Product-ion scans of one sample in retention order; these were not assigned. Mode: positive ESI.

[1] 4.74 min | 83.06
80.0350; 34 | 83.0609; 100

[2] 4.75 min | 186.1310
75.0267; 22 | 77.0059; 8 | 79.0216; 23 | 93.0371; 29 | 95.0164; 11
107.0526; 11 | 121.0682; 7 | 127.0938; 10 | 145.1043; 33 | 163.1149; 100
181.1252; 5

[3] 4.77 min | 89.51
77.9993; 24 | 87.0046; 100

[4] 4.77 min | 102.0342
79.0185; 100 | 88.0237; 27

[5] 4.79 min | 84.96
80.4998; 1 | 84.9602; 100

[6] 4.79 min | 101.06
83.0497; 100 | 83.0861; 6 | 84.0896; 4 | 101.0602; 47

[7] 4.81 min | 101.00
83.0497; 100 | 83.0861; 3 | 89.0025; 9

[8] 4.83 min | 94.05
80.0350; 100 | 82.0144; 60 | 91.9998; 10

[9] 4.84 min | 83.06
80.0350; 37 | 83.0609; 100

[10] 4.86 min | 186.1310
75.0267; 25 | 77.0059; 5 | 79.0214; 24 | 93.0370; 24 | 95.0163; 14
107.0525; 4 | 107.0858; 3 | 127.0934; 9 | 130.1231; 3 | 145.1040; 35
163.1148; 100

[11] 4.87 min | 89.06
77.9994; 22 | 87.0046; 100

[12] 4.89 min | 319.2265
81.0704; 17 | 95.0860; 18 | 105.0702; 25 | 109.1015; 24 | 111.0809; 20
117.0702; 23 | 131.0859; 34 | 145.1010; 25 | 147.0803; 17 | 147.1165; 21
171.1164; 21 | 173.1320; 27 | 185.1323; 26 | 189.1277; 20 | 203.1432; 44
273.2206; 47 | 283.2058; 35 | 301.2158; 100

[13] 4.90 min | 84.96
84.9115; 1 | 84.9603; 100 | 85.0290; 14 | 85.0653; 26

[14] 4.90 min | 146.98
84.9603; 7 | 105.9541; 12 | 119.0858; 6 | 123.9645; 100 | 124.0149; 7
129.0698; 5

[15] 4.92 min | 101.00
83.0497; 100 | 89.0025; 15 | 98.0078; 4

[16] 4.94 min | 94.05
80.0351; 100 | 80.9457; 12 | 81.9966; 13 | 82.0144; 77 | 91.0018; 45
92.0000; 23

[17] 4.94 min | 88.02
76.9986; 35 | 85.0075; 19 | 86.0039; 82 | 86.0075; 77 | 88.0219; 100

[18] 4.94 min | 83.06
80.0350; 35 | 83.0608; 100

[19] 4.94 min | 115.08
79.0548; 7 | 90.9483; 5 | 91.9999; 6 | 97.0652; 100

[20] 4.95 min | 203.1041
84.9602; 3 | 114.1315; 2 | 119.0853; 2 | 147.1160; 2 | 161.0711; 11
203.1042; 100

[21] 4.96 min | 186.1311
75.0267; 24 | 77.0059; 4 | 78.0286; 3 | 79.0215; 23 | 86.0240; 4
93.0372; 25 | 95.0162; 7 | 107.0529; 5 | 121.0679; 5 | 127.0936; 7
130.1225; 5 | 145.1042; 30 | 162.9075; 5 | 163.1149; 100

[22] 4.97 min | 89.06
77.9994; 22 | 87.0046; 100

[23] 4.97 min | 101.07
83.0497; 100 | 87.0017; 3 | 89.0025; 14 | 91.9692; 3 | 101.0711; 19

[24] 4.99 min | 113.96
79.0549; 17 | 81.9966; 3 | 90.9482; 100 | 91.0017; 11 | 91.0579; 11
96.0812; 5 | 108.9582; 5

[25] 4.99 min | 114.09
79.0546; 2 | 90.9482; 42 | 91.0017; 4 | 91.0577; 6 | 96.0813; 4
97.0652; 1 | 108.9587; 2 | 114.0917; 100

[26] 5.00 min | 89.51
75.4967; 5 | 77.9993; 23 | 87.0046; 100

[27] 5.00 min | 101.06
83.0497; 100 | 84.0895; 3 | 89.0025; 11 | 101.0601; 50

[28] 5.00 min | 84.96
77.4597; 1 | 78.6593; 1 | 82.4765; 2 | 84.9603; 100

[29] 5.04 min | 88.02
76.9986; 24 | 85.0073; 26 | 86.0034; 27 | 86.0075; 33 | 88.0220; 100

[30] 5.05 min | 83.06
80.0350; 38 | 81.0338; 6 | 83.0609; 100

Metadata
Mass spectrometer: Q Exactive
Sample: dose: 100 nM; material: mixture of 137 standard compounds; method: Q Exactive; run type: standard
Title: 137 Standarts QE No Background
